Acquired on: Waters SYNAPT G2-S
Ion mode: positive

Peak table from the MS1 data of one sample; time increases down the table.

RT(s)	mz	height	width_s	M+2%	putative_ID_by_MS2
570	738.4288	6.2e3	21	-
570	702.4309	5.9e3	30	-
570	780.4357	5.2e3	26	-
570	575.5012	4.6e3	60	-
570	844.4919	4.6e3	42	-
570	746.5644	3.8e3	65	-
570	752.4377	3.6e3	38	-
570	758.4590	3.3e3	42	-
570	796.5812	3.2e3	59	-
570	802.4723	2.6e3	35	101
570	599.5009	2.6e3	144	-
573	524.3710	7.4e6	17	7	LPC 18:0, C26H54NO7P [M+H]+
573	546.3516	1.0e6	17	4
573	506.3595	2.2e5	17	-
573	562.3257	1.6e5	17	-
573	482.3232	1.1e5	12	-
573	104.1074	6.4e4	26	-
573	464.3125	2.9e4	12	-
573	341.3050	2.6e4	12	-
573	636.4215	2.6e4	21	-
573	660.4204	1.1e4	30	-
578	550.3853	1.8e5	16	-	LPC 20:1, C28H56NO7P [M+H]+
578	678.4326	8.3e4	21	-
578	664.4165	5.8e4	21	-
578	700.4137	4.1e4	17	-
578	694.4033	2.5e4	16	-
578	686.3984	2.2e4	25	-
578	504.3050	1.7e4	12	-
578	703.4686	6.8e3	25	-
578	784.4730	6.6e3	26	-
578	385.2923	3.7e3	38	-
578	804.4946	3.0e3	25	-
578	782.5008	2.7e3	38	-
578	790.4832	2.6e3	34	-
578	644.3530	2.6e3	46	-
582	808.5823	1.9e5	56	-
582	630.3725	1.4e5	17	-
582	608.3906	9.4e4	12	-
582	672.4202	8.4e4	12	-
582	650.4370	4.5e4	16	-
582	708.4188	3.7e4	12	-
582	812.6141	3.4e4	47	16	PC 38:3, C46H86NO8P [M+H]+
582	835.6650	2.1e4	29	11
582	686.4374	2.0e4	12	-
582	698.4358	1.9e4	21	-
582	684.4198	9.8e3	30	-
582	820.5829	8.4e3	38	-
582	740.4469	8.0e3	33	-
582	757.5532	7.5e3	26	-
582	676.4524	7.2e3	21	-
582	754.4222	6.9e3	30	-
582	806.4559	6.5e3	17	-
582	809.6502	6.5e3	38	-
582	778.5331	6.4e3	38	-
582	170.0967	6.1e3	64	-
582	175.1483	6.0e3	33	-
582	814.5348	5.3e3	33	-
582	828.4971	4.6e3	42	-
582	771.4880	4.1e3	54	-
582	745.5542	3.9e3	51	-
582	802.5352	2.9e3	24	-
582	615.4938	2.7e3	16	-
582	842.5240	2.5e3	21	-
586	622.4065	7.6e4	21	-	C31H61NO9P [M]+
586	644.3881	4.4e4	16	-
586	311.2558	3.2e4	16	-
586	566.3442	2.3e4	25	-
586	704.4479	1.6e4	21	-
586	726.4278	1.1e4	16	-
586	355.2818	7.8e3	21	-
586	836.5034	3.2e3	34	-
591	820.5237	9.7e4	26	27
591	670.4037	4.2e4	21	-
591	846.5422	3.6e4	29	27
591	580.3594	3.5e4	17	-
591	824.5557	2.2e4	30	15
591	602.3413	1.4e4	17	-
591	710.4345	1.0e4	38	-
591	510.3909	8.0e3	17	-
591	439.3409	7.9e3	13	-
591	826.4792	4.8e3	25	-
591	635.4107	3.2e3	33	-
591	818.6001	2.9e3	17	-
591	147.1169	2.5e3	17	-
594	804.5499	7.3e5	26	18
594	830.5639	1.1e5	29	19
594	754.5340	9.7e4	17	-
594	560.3676	9.0e4	13	-
594	369.3514	7.7e4	13	-
594	834.5967	6.1e4	24	15
594	812.5038	3.9e4	21	16
594	538.3855	3.1e4	24	-
594	734.4350	2.9e4	13	-
594	828.5454	2.6e4	26	-
594	756.5501	2.2e4	54	-
594	745.4764	1.9e4	26	19
594	682.4024	1.8e4	17	-
594	656.3881	1.7e4	13	-
594	770.5058	1.5e4	12	-
594	844.5283	1.5e4	33	-
594	816.5355	1.4e4	24	-
594	842.5650	1.3e4	21	-
594	688.4130	1.2e4	13	-
594	842.5108	9.8e3	17	-
594	712.4516	8.6e3	17	-
594	826.5216	8.4e3	38	-
594	700.4509	6.7e3	21	-
594	696.4161	6.2e3	54	-
594	723.4375	6.0e3	22	-
594	836.4930	5.8e3	29	-
594	771.4959	5.2e3	22	-
594	810.4890	5.0e3	33	-
594	828.4763	5.0e3	29	-
594	761.4494	4.6e3	21	-
594	810.6519	3.6e3	38	-
594	701.4530	3.0e3	26	-
594	735.5591	2.9e3	17	-
594	744.4776	2.7e3	21	-
594	818.5622	2.7e3	56	-
599	732.5522	4.4e4	21	-
599	830.5132	5.1e3	22	57
599	726.4682	4.0e3	17	-
599	173.1328	3.9e3	33	-
603	784.5821	1.3e5	20	-
603	664.4529	4.0e3	24	-
608	758.5675	7.6e5	29	11	PC 34:2, C42H80NO8P [M+H]+
608	794.0586	2.6e3	16	-
611	781.0513	6.2e3	24	-
615	762.5791	2.5e3	25	-
620	780.5493	1.3e6	17	11
620	796.5232	2.5e5	17	18
620	828.5363	2.9e4	17	-
620	721.4748	2.7e4	17	13
620	834.5960	1.4e4	17	-
620	604.6011	9.9e3	29	7
620	737.4505	9.5e3	17	19
620	845.5313	9.1e3	17	-
620	552.4010	4.5e3	17	-
620	597.4841	2.6e3	17	-
623	644.5928	7.8e3	29	11
623	788.5395	7.8e3	28	-
623	810.5233	5.8e3	17	-
628	284.2947	1.9e4	20	-
628	814.5507	7.6e3	20	-
628	848.5436	5.6e3	61	-
628	836.5377	4.3e3	25	-
631	788.5440	3.2e3	33	-
640	629.4151	2.8e3	28	-
640	614.4460	2.6e3	15	-
640	774.5233	2.5e3	17	-
643	641.5091	2.0e4	20	13
643	657.4834	1.5e4	20	13
643	664.5852	3.6e3	15	-
651	615.4941	2.1e4	20	8
651	631.4677	1.4e4	17	17
656	834.5981	1.7e4	28	17	PC 40:6, C48H84NO8P [M+H]+
656	820.5451	4.7e3	23	-
660	838.5569	1.4e4	23	25
660	802.5334	3.3e3	25	-
664	790.5565	4.9e4	15	14	C42H80NO10P [M+H]+
664	812.5389	3.0e4	15	-	C42H80NNaO10P+
664	828.5146	1.4e4	15	17
664	814.5498	1.4e4	25	-
664	772.5454	1.2e4	20	-
664	796.5357	8.2e3	36	-
664	816.5716	8.0e3	15	16
664	836.5379	7.8e3	20	-
664	312.3261	4.5e3	17	-
664	756.5488	3.4e3	20	-
668	818.5258	4.4e3	20	-
668	796.5474	3.7e3	45	-
668	822.5586	3.3e3	73	-
668	804.4986	2.8e3	17	-
676	828.5495	6.6e3	16	-
688	615.4594	3.9e3	25	-
693	778.5366	5.3e3	45	-	PC 36:6, C44H76NO8P [M+H]+
693	800.5191	2.5e3	53	-
693	645.4127	2.5e3	25	21
700	563.4423	3.7e3	15	-
704	708.5102	1.0e5	13	10
704	663.4523	4.1e4	13	10
704	685.4337	3.4e4	13	10
704	701.4079	1.6e4	13	-
704	607.3886	8.3e3	13	-
704	643.4157	6.1e3	25	-
704	666.4918	5.3e3	25	18
704	659.3904	5.1e3	25	-
708	804.5517	3.3e4	32	-	PC 38:7, C46H78NO8P [M+H]+
708	826.5343	1.5e4	32	-
708	736.5450	4.1e3	16	-
713	830.5670	4.3e4	23	-
713	842.5087	7.1e3	28	25
713	754.5368	3.6e3	53	16
716	833.5757	2.8e3	20	-
721	818.5887	3.4e3	28	-
721	840.5712	2.6e3	28	40
728	810.5983	1.5e4	48	19	PC 38:4, C46H84NO8P [M+H]+
728	848.5555	4.0e3	36	-
736	689.4748	2.9e3	23	-
736	673.4999	2.8e3	16	-
744	818.5746	2.6e3	23	22
756	780.5515	5.5e4	25	-	PC 36:5, C44H78NO8P [M+H]+
756	802.5336	2.2e4	25	-
756	818.5078	1.1e4	25	28	C44H78KNO8P+
756	620.5235	7.4e3	15	-
756	557.4541	7.0e3	15	-
756	597.4472	6.9e3	15	-
756	613.4213	4.5e3	12	-
764	730.5352	7.2e3	28	12
777	829.0485	2.8e3	45	-
792	124.0873	9.3e3	20	-
792	128.1434	4.7e3	20	-
792	102.1281	3.6e3	17	-
797	103.9559	1.9e4	21	-
797	144.9824	9.4e3	21	-
797	105.9542	8.1e3	21	-
797	146.9807	4.7e3	24	-
797	229.1412	3.0e3	29	-
806	782.5669	1.7e6	16	11	C42H82NNaO8P+
806	804.5493	9.9e5	12	-
806	806.5662	9.2e5	16	-	PC 38:6, C46H80NO8P [M+H]+
806	808.5811	8.5e5	16	15
806	828.5494	5.3e5	12	-	C46H80NO8P [M+Na]+
806	830.5631	4.4e5	12	-
806	760.5830	3.3e5	16	12
806	820.5231	3.2e5	12	-
806	764.5203	2.4e5	13	-	PE 38:6, C43H74NO8P [M+H]+
806	786.5985	2.3e5	16	27	PC 36:2, C44H84NO8P [M+H]+
806	790.5346	2.3e5	16	-
806	756.5512	2.2e5	16	16	PC 34:3, C42H78NO8P [M+H]+
806	768.5514	1.9e5	13	27
806	844.5234	1.8e5	21	-
806	786.5023	1.8e5	16	-
806	778.5335	1.3e5	12	-
806	787.6662	9.9e4	13	-
806	798.5387	7.5e4	12	24
806	780.5488	6.7e4	16	-
806	812.5173	6.4e4	16	-
806	813.6823	6.1e4	13	24
806	824.5543	6.0e4	12	-
806	809.6479	4.8e4	16	-
806	794.5074	4.6e4	16	35
806	744.5514	4.5e4	13	-
806	623.5013	4.1e4	13	20
806	802.4767	3.8e4	16	-
806	627.5325	3.2e4	13	-
806	738.5043	3.1e4	13	-
806	762.5025	3.0e4	13	-
806	814.5296	2.9e4	25	-
806	802.5333	2.8e4	16	-
806	184.0736	2.6e4	13	-
806	734.5671	2.5e4	16	-
806	826.5605	2.3e4	12	-
806	740.5190	2.2e4	18	-
806	816.5475	1.9e4	16	-
806	716.5200	1.4e4	18	-
806	742.5339	1.4e4	18	-
806	761.4479	1.3e4	24	-
806	730.5359	1.3e4	16	-
806	649.5163	1.3e4	21	-
806	818.5059	1.3e4	16	-
806	810.5003	1.1e4	26	-
806	789.5173	1.1e4	25	-
806	599.5007	7.2e3	13	-
806	832.5213	6.3e3	16	-
806	787.4609	5.8e3	16	-
806	746.5569	4.3e3	16	-
806	575.5013	4.0e3	25	-
806	580.3590	3.7e3	21	-
806	789.5311	3.5e3	18	-
806	838.5622	2.8e3	21	-
806	603.5312	2.7e3	21	-
810	763.4568	9.2e3	13	-
810	788.5252	3.9e3	25	-
813	141.9590	1.5e4	32	-
813	383.1664	1.1e4	12	-
813	335.1666	4.3e3	12	-
813	108.9615	3.7e3	17	-
813	571.2838	3.1e3	12	-
813	623.3147	2.8e3	12	-
813	109.9695	2.6e3	25	-
818	113.9640	7.5e4	37	-
818	111.9686	4.1e3	32	-
822	241.8840	1.2e4	17	-
822	213.8892	9.5e3	17	18
822	184.8854	3.5e3	17	-
822	156.8905	2.8e3	17	-
827	131.9303	1.0e4	17	-
827	133.9281	4.7e3	17	-
838	137.9879	3.0e4	52	-
838	262.8571	4.2e3	43	-
